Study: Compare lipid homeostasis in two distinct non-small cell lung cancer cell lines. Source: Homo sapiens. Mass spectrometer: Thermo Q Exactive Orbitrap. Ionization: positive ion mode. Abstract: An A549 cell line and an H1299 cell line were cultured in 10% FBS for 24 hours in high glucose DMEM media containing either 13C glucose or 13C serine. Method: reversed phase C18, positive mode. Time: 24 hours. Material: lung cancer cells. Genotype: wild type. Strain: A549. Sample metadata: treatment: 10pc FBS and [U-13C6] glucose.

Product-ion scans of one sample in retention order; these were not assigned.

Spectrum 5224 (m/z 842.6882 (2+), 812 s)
63.1535 3
69.0698 4
77.2231 3
86.0962 37
90.5278 4
90.8793 3
95.0847 3
101.4291 3
109.5414 3
120.6159 3
124.9713 3
124.9807 3
125.0007 3
141.6132 3
146.9816 22
184.0731 100
185.0767 6
532.6673 3
625.1683 3
658.6163 7
659.6211 57
783.6165 18
819.5057 4
842.6816 36

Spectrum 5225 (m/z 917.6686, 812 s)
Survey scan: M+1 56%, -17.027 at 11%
68.9362 5
86.0962 29
146.9814 38
184.0731 9
188.9170 5
323.8334 6
634.6084 6
652.6001 100
776.5889 69
835.6697 24

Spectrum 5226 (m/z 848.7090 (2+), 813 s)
67.0542 33
69.0697 27
71.0855 38
81.0697 48
83.0853 36
85.1009 25
86.0962 29
93.0696 16
95.0853 70
97.1010 34
109.1010 40
121.1010 39
123.1164 22
135.1169 35
146.9812 26
149.1324 14
184.0728 62
239.2364 15
313.2721 20
339.2883 14
549.4853 75
551.5021 19
575.5023 75
577.5173 100
603.5294 14
665.6437 61
789.6234 14
848.7037 17

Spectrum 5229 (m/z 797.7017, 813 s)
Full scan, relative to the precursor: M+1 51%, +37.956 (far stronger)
57.0700 2
71.0854 2
86.0963 11
124.9998 4
146.9813 3
184.0731 100
185.0765 3
264.2680 4

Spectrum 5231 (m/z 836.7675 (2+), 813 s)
71.0728 2
81.0698 4
83.0853 3
86.0963 33
87.0995 4
91.9980 3
95.0854 4
97.1007 2
109.1008 2
146.9815 36
184.0727 8
549.4863 2
563.4995 3
613.6102 4
631.6193 2
652.5992 11
653.6019 100
776.5775 3
777.5945 34

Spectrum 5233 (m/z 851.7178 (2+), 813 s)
59.0609 7
64.6496 6
68.5924 7
71.0726 11
73.2294 6
86.0963 69
89.0087 6
120.9659 8
125.3115 7
138.1257 8
146.9815 49
150.4405 7
162.9560 47
184.0729 67
272.8224 8
356.0286 8
408.1453 11
614.4792 9
668.6544 100
792.6486 15
858.9307 9

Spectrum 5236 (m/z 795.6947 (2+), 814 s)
60.0809 2
86.0962 7
104.1068 2
124.9997 3
184.0731 100
185.0760 3
610.5620 3

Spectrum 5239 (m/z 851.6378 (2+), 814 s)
85.3727 8
86.0962 66
117.1113 7
121.5079 7
132.7617 8
146.9814 33
162.9556 49
184.0730 62
578.5138 9
583.5279 10
668.6570 100
792.6483 36

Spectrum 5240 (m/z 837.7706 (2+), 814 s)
81.0696 3
83.0856 2
86.0962 34
87.0997 4
95.0854 4
97.1009 2
146.9815 37
184.0728 16
537.4902 3
564.5067 3
614.6081 5
652.5932 6
653.6036 11
654.6056 100
777.5891 3
778.5977 34

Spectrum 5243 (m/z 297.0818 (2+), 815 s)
73.0467 2
91.0572 3
225.0422 3
266.9982 3
281.0501 10
283.0299 19
299.0610 100

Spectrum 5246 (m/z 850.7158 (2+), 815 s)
69.0697 19
71.0853 22
81.0700 18
83.0853 32
85.1011 16
86.0962 31
95.0854 32
97.1007 18
101.0886 10
113.2291 11
117.7194 11
121.1009 18
146.9816 38
184.0734 100
230.1499 12
285.1993 11
307.4606 12
356.4566 11
488.2355 14
551.4950 18
577.5144 29
579.5226 22
642.1020 15
666.6476 13
667.6483 97
698.7253 13
791.6353 18
850.7182 20

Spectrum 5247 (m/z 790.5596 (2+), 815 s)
57.0700 3
69.0697 3
71.0854 3
81.0697 3
83.0853 3
86.0963 8
95.0848 4
97.1009 3
109.1007 2
124.9996 5
184.0730 100
185.0762 9
605.5485 11

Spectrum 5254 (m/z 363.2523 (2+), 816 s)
57.0700 96
99.1165 3
149.0231 100

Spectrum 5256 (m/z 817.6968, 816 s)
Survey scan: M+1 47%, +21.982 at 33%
86.0963 7
124.9997 4
184.0731 100
185.0772 3

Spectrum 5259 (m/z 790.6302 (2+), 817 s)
57.0700 3
67.0541 2
69.0698 3
71.0855 2
81.0697 4
83.0855 2
86.0964 7
95.0855 4
97.1010 3
109.1011 3
124.9996 4
184.0731 100
185.0768 6
605.5490 13

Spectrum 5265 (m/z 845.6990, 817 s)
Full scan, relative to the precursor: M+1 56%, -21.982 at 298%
86.0964 44
91.9979 10
97.9544 6
146.9816 43
154.1318 6
184.0729 61
354.8402 7
384.7599 7
421.2407 7
508.3039 6
609.2483 6
662.6320 100
786.6306 34
845.6979 11

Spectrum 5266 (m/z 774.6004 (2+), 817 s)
57.0699 5
67.0541 4
69.0698 4
71.0854 5
74.0963 2
81.0700 6
83.0854 4
85.1011 3
86.0961 5
95.0853 6
97.1011 3
109.1010 3
124.9996 3
184.0731 100
293.2825 2
633.5800 23

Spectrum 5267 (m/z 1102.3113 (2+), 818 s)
167.0556 16
223.0629 11
225.0419 24
227.0213 8
239.0942 7
266.9980 9
268.9772 15
281.0522 7
283.0294 8
285.0091 86
286.0094 24
287.0070 11
299.0609 75
300.0618 31
301.0580 10
341.0182 12
342.9947 9
344.9741 14
355.0694 100
356.0702 51
357.0677 32
359.0278 90
360.0284 34
361.0262 24
430.0882 7
459.5695 7
476.0320 7
1088.8701 9

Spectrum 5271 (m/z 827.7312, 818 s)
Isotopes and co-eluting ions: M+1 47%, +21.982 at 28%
86.0962 9
124.9995 3
184.0730 100
185.0763 3

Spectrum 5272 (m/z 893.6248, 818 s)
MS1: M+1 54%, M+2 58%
71.0728 6
86.0962 29
146.9814 35
184.0731 28
305.6910 7
406.2561 7
411.4037 7
459.1475 7
652.5995 100
776.5916 73
823.3140 7
835.6673 17

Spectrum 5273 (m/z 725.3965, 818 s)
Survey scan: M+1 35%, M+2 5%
57.0701 92
64.9602 42
71.0855 100
81.0699 46
87.9114 50
90.0399 44
95.0854 50
103.9462 46
109.1336 48
210.0646 47
210.8175 45
257.2230 49
340.0027 75
646.9322 62

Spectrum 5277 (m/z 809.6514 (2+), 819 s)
59.3833 5
67.0451 6
71.0853 6
77.5130 5
86.0962 32
88.8506 5
91.9980 13
95.0855 7
99.8160 7
108.5885 6
120.9655 7
146.9815 32
184.0732 100
185.0764 9
323.7462 7
559.5722 7
626.5836 56
750.5737 26
809.6565 11

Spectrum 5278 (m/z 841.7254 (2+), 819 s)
59.3769 8
63.1338 7
68.1425 9
72.3421 8
74.5081 8
80.7264 8
81.0698 12
82.6561 8
83.0854 14
86.0963 37
90.2629 8
91.7344 9
95.0854 20
102.5928 8
140.2157 9
143.4302 9
146.9810 48
184.0734 98
231.7229 11
236.7753 10
292.4067 11
300.1839 9
443.1176 10
585.4862 11
658.6204 100
698.0304 10
782.6072 32
841.7147 44

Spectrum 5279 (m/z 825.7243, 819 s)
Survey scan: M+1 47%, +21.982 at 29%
86.0962 10
124.9993 4
184.0731 100
185.0762 4

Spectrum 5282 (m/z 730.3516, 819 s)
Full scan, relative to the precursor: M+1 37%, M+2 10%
57.0372 37
81.0691 51
109.1005 45
125.9903 47
181.9714 46
184.0726 54
258.7753 42
272.8588 45
285.2435 50
330.8005 53
339.2876 100
349.2476 51
355.2953 47
356.0859 43
455.3566 58
679.9720 52
681.2960 53

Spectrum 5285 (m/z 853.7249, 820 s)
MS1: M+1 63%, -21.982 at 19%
60.0558 13
67.0540 10
69.0694 7
70.0499 6
74.9582 7
81.0699 15
83.0856 12
86.0964 10
87.9190 7
95.0852 22
109.1008 9
121.1008 12
146.9814 18
184.0726 19
192.7781 7
258.8295 9
440.2259 8
495.8054 9
549.4829 10
571.4672 17
575.4984 18
577.5179 13
597.4824 20
599.5024 13
853.7267 100

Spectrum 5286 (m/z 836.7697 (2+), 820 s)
67.0543 10
69.0700 13
71.0855 15
81.0698 17
83.0853 12
85.1011 9
86.0964 35
93.0700 4
95.0854 26
97.1008 16
109.1012 14
111.1167 5
121.1010 5
123.1169 7
135.1164 6
137.1326 7
146.9816 40
184.0731 17
537.4868 26
549.4871 6
551.5051 4
563.5019 22
565.5141 10
577.5185 25
613.6064 4
652.5994 13
653.6021 100
777.5939 42

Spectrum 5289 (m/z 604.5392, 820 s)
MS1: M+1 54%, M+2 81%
60.0800 12
272.0645 11
281.3251 10
483.5640 14
604.5374 100

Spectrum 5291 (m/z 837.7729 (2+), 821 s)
67.0542 7
69.0699 11
71.0729 5
71.0855 13
81.0698 16
83.0854 13
85.1010 11
86.0961 38
93.0697 7
95.0853 24
97.1011 13
109.1009 17
111.1167 8
121.1010 8
123.1169 5
137.1319 5
146.9818 45
184.0733 44
537.4863 10
538.4882 17
550.4861 9
563.4940 8
564.5093 24
566.5247 6
578.5186 15
653.5968 7
654.6069 100
778.5972 39

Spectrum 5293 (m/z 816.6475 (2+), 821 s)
86.0962 8
124.9996 4
184.0730 100
185.0765 10
186.0775 3

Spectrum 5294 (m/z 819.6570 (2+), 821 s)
86.0963 10
124.9993 4
184.0730 100
185.0766 5

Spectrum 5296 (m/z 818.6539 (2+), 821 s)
86.0962 7
124.9995 3
184.0731 100
185.0769 9

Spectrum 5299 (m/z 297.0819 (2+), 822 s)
73.0467 2
91.0572 3
225.0422 2
266.9981 4
281.0501 11
283.0297 19
299.0609 100

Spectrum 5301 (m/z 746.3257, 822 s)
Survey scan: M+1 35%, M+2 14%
64.8870 17
66.9067 16
82.9089 18
83.0854 25
132.8331 24
184.0735 100
184.0869 18
254.9934 23
273.0662 18
459.0823 18
484.7897 20
584.1821 20
605.5467 52

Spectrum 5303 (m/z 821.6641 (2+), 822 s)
86.0962 8
124.9996 3
184.0730 100
185.0769 5

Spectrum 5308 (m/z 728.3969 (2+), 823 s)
50.9747 29
57.0698 39
59.0179 35
65.2582 36
66.0682 36
71.0856 47
78.9967 40
87.4384 41
88.0230 38
91.9907 83
109.1007 56
121.3059 51
124.0364 47
135.0227 45
169.4232 47
171.0138 100
231.5640 47
272.1953 46
273.5768 46
274.3008 48
371.4778 50
502.4137 49
516.5451 56
547.0684 53

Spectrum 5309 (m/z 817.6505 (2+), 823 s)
86.0962 7
124.9995 4
184.0730 100
185.0765 6

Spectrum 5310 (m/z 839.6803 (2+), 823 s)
81.0697 3
86.0962 16
95.0854 3
124.9998 3
146.9816 22
166.5904 2
184.0730 100
308.8170 2
360.2632 2
487.4530 2
656.6175 23
753.3008 2
780.6108 11

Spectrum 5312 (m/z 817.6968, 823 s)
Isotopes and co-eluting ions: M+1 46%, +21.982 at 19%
86.0962 7
124.9996 3
184.0730 100
185.0764 6

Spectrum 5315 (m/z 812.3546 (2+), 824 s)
57.0701 18
69.0697 11
71.0856 16
81.0698 11
83.0853 7
85.1011 5
86.0961 10
91.9915 6
95.0856 13
97.1008 5
104.9921 100
109.1006 7
110.0207 4
120.9661 11
123.1161 6
144.3507 4
146.9811 7
184.0731 48
207.9977 31
281.2617 4
355.0816 4
450.8481 4
510.4559 4
537.4832 7
538.4918 18
551.4968 6
552.5068 8
605.5529 4

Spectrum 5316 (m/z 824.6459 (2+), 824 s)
86.0962 9
95.0852 2
124.9999 4
184.0730 100
185.0771 4

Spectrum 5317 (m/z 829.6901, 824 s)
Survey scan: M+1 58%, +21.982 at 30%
86.0963 8
124.9994 2
184.0731 100
185.0762 6

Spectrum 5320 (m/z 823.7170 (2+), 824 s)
86.0962 7
125.0002 3
184.0731 100
185.0766 4
186.0780 2

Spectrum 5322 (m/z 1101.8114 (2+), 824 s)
167.0547 16
223.0627 12
225.0425 34
226.0422 6
227.0215 9
239.0943 13
266.9981 10
268.9776 11
281.0490 6
283.0283 8
285.0089 87
286.0094 19
287.0067 9
299.0609 87
300.0625 19
301.0602 15
342.9966 6
344.9748 7
355.0688 100
356.0704 40
357.0678 18
359.0272 92
360.0281 30
361.0247 16
415.0342 7
429.0858 17
697.7518 5
2190.5579 6

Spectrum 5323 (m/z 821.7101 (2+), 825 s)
86.0962 7
124.9995 4
184.0731 100
185.0768 4

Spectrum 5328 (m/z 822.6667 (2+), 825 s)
60.0808 2
71.0854 2
86.0964 9
91.9914 2
95.0851 2
124.9997 4
184.0731 100
185.0767 11

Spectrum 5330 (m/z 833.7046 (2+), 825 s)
86.0963 11
124.9994 4
184.0731 100
185.0762 5

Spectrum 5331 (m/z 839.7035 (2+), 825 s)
86.0962 13
124.9995 3
146.9817 11
184.0732 100
656.6174 7
780.5884 4

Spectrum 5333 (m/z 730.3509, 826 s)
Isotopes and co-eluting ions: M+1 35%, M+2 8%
54.9873 42
71.8869 38
114.8387 39
272.6964 43
307.7699 41
483.7667 44
730.3483 100

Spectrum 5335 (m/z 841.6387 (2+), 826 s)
69.0697 2
71.0853 4
73.7775 2
78.0562 2
81.0698 4
83.0856 4
85.7582 2
86.0963 20
94.8676 3
95.0852 5
104.1070 2
121.1021 3
123.1169 3
146.9816 34
184.0731 100
185.0764 11
192.3444 2
197.2012 3
552.7964 2
585.4868 4
599.4913 3
658.6066 11

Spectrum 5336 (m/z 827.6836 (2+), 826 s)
86.0962 9
124.9993 3
184.0731 100
185.0766 4
